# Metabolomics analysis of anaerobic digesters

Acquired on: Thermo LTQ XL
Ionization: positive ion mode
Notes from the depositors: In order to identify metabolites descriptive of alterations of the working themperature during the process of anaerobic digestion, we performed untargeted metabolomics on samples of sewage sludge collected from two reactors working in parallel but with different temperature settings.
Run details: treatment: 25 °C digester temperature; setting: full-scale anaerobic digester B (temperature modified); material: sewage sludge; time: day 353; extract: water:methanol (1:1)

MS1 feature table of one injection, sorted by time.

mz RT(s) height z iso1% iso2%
276.277 335 1.1e4 - - -
81.987 337 5.2e4 - - -
177.032 337 5.0e4 - - -
288.117 337 1.7e4 - - -
274.298 337 1.0e4 - - -
274.266 337 5.1e4 - - -
200.902 337 1.9e4 - - -
104.992 337 1.8e4 - - -
182.948 337 1.8e4 - - -
268.098 337 1.8e4 - - -
166.974 337 1.7e4 - - -
453.208 337 1.2e4 - - -
152.056 338 1.0e5 - - -
272.258 338 1.6e4 - - -
146.980 340 6.6e4 - - -
274.280 340 5.6e4 1 14 -
269.101 340 8.7e3 - - -
233.914 340 8.5e3 - - -
112.896 341 1.4e4 - - -
138.091 342 8.9e3 - - -
274.288 343 2.2e4 - - -
140.001 343 2.1e4 - - -
69.044 344 2.5e5 1 3 -
152.056 344 2.4e5 - - -
165.113 344 1.6e4 - - -
288.117 344 1.4e4 - - -
553.208 344 1.3e4 - - -
136.940 344 7.9e3 - - -
432.280 345 4.6e4 1 29 -
81.520 345 9.2e3 - - -
275.283 346 1.0e4 - - -
229.101 346 4.4e4 - - -
181.028 346 1.8e4 - - -
453.209 346 1.2e4 - - -
113.047 346 8.6e3 - - -
111.066 347 3.8e4 - - -
83.060 347 2.8e4 - - -
286.108 347 2.1e4 - - -
286.120 347 1.9e4 - - -
268.097 347 1.6e4 - - -
590.425 347 1.2e4 - - -
184.928 347 1.0e4 - - -
391.224 347 8.7e3 - - -
74.096 348 5.1e4 - - -
513.203 348 3.3e4 - - -
274.283 348 3.1e4 - - -
287.116 349 9.8e4 - - -
105.042 349 2.1e4 - - -
60.044 350 3.0e5 - - -
81.044 351 9.3e3 - - -
206.024 351 8.4e3 - - -
113.047 351 8.2e3 - - -
339.141 352 5.8e4 - - -
113.071 352 1.5e4 - - -
118.086 353 2.9e4 - - -
430.264 353 1.7e4 - - -
269.107 353 1.5e4 - - -
246.206 354 2.5e4 - - -
181.028 354 2.1e4 - - -
165.109 354 1.9e4 - - -
96.921 354 1.7e4 - - -
419.276 354 9.9e3 - - -
341.156 354 9.4e3 - - -
274.237 354 9.2e3 - - -
324.069 355 1.6e5 - - -
523.301 355 8.6e3 - - -
318.300 355 2.9e5 1 16 -
266.053 355 6.7e4 - - -
104.992 355 3.8e4 - - -
140.001 355 2.3e4 - - -
152.959 355 2.2e4 - - -
168.932 355 2.0e4 - - -
288.253 355 1.9e4 - - -
114.893 355 9.9e3 - - -
340.144 355 8.9e3 - - -
455.188 356 2.4e5 1 15 -
308.095 356 3.8e4 - - -
214.988 356 1.1e4 - - -
176.139 356 9.3e3 - - -
153.059 357 1.6e4 - - -
250.079 357 1.5e4 - - -
268.104 358 1.7e5 - - -
326.067 358 1.4e4 - - -
200.023 358 1.1e4 - - -
164.107 358 8.0e3 - - -
286.150 359 3.0e4 - - -
286.119 359 2.2e4 - - -
325.072 359 1.7e4 - - -
469.338 359 8.8e3 - - -
394.352 359 8.1e3 - - -
287.116 360 6.8e4 - - -
246.242 360 3.5e4 - - -
81.988 360 2.9e4 - - -
165.113 360 2.7e4 - - -
448.275 360 1.4e4 - - -
114.066 360 1.3e4 - - -
254.175 361 7.2e4 - - -
522.596 361 1.8e4 - - -
112.895 361 1.7e4 - - -
495.193 361 1.7e4 - - -
267.057 361 1.0e4 - - -
80.993 361 9.9e3 - - -
435.250 361 9.7e3 - - -
469.203 361 8.0e3 - - -
453.331 362 2.4e4 - - -
379.147 362 1.8e4 - - -
244.263 362 1.2e4 - - -
550.627 362 1.2e4 1 53 -
328.320 362 8.8e3 - - -
190.012 363 2.3e4 - - -
96.921 363 1.9e4 - - -
114.091 363 1.7e4 - - -
290.085 364 1.6e4 - - -
136.940 364 1.2e4 - - -
80.948 364 9.3e3 - - -
113.054 364 1.3e4 - - -
362.326 364 9.7e3 - - -
378.321 364 9.7e3 - - -
120.966 364 8.7e3 - - -
471.182 365 1.3e4 - - -
114.892 365 8.4e3 - - -
112.895 366 3.4e4 - - -
325.073 366 1.3e4 - - -
306.059 368 6.3e4 - - -
104.992 368 3.7e4 - - -
498.400 368 2.4e4 1 34 -
475.298 368 1.2e4 - - -
453.362 368 1.0e4 - - -
475.310 369 2.4e4 1 47 -
120.966 369 2.1e4 - - -
475.345 369 1.4e4 - - -
475.355 369 1.0e4 - - -
255.178 369 9.7e3 - - -
497.235 370 2.1e4 - - -
424.363 370 8.1e3 - - -
470.369 370 7.9e3 - - -
244.092 371 7.2e4 - - -
512.398 371 3.5e4 - - -
546.399 371 1.8e4 - - -
459.350 371 1.6e4 - - -
124.086 372 1.9e4 - - -
415.324 372 8.7e3 - - -
282.048 373 1.5e4 - - -
475.356 373 1.2e4 - - -
511.395 374 1.5e5 - - -
381.151 374 1.9e4 - - -
453.326 374 1.8e4 - - -
479.276 374 1.2e4 - - -
435.327 374 1.1e4 - - -
60.044 375 2.8e5 - - -
476.305 375 5.6e4 1 28 -
475.340 375 2.5e4 - - -
475.348 375 8.8e3 - - -
326.378 376 2.5e5 1 19 -
475.312 376 2.5e4 - - -
96.921 376 1.3e4 - - -
478.334 376 1.1e4 - - -
245.096 376 1.0e4 - - -
360.222 377 2.2e4 - - -
590.424 377 9.1e3 - - -
694.633 377 7.8e3 - - -
286.310 378 3.9e4 1 19 -
118.086 378 2.7e4 - - -
111.066 378 2.0e4 - - -
82.052 378 8.9e3 - - -
258.242 378 8.3e3 - - -
342.212 379 4.0e4 1 18 -
120.966 379 1.0e4 - - -
363.141 380 1.5e4 - - -
668.617 380 1.1e4 - - -
56.049 380 8.0e3 - - -
60.044 381 2.7e5 - - -
101.071 381 2.5e5 - - -
195.122 381 8.3e3 - - -
360.361 382 1.2e4 - - -
419.276 382 9.5e3 - - -
365.178 383 1.4e4 - - -
493.304 383 1.2e4 - - -
356.388 383 4.8e4 - - -
290.275 383 1.0e4 - - -
218.211 383 9.3e3 - - -
230.247 384 1.4e5 1 11 -
406.202 384 9.6e4 1 31 -
302.305 384 7.4e4 1 18 -
118.086 384 4.7e4 - - -
270.315 384 3.3e4 - - -
358.367 384 2.1e4 - - -
104.992 384 1.7e4 - - -
83.060 384 1.6e4 - - -
302.268 384 1.5e4 - - -
271.318 384 1.3e4 - - -
332.331 385 7.2e4 1 20 -
165.109 385 2.8e4 - - -
474.290 385 1.8e4 - - -
200.022 385 1.1e4 - - -
325.073 385 8.4e3 - - -
275.281 386 2.2e4 - - -
176.139 386 1.5e4 - - -
334.295 386 1.5e4 - - -
400.356 387 1.8e4 - - -
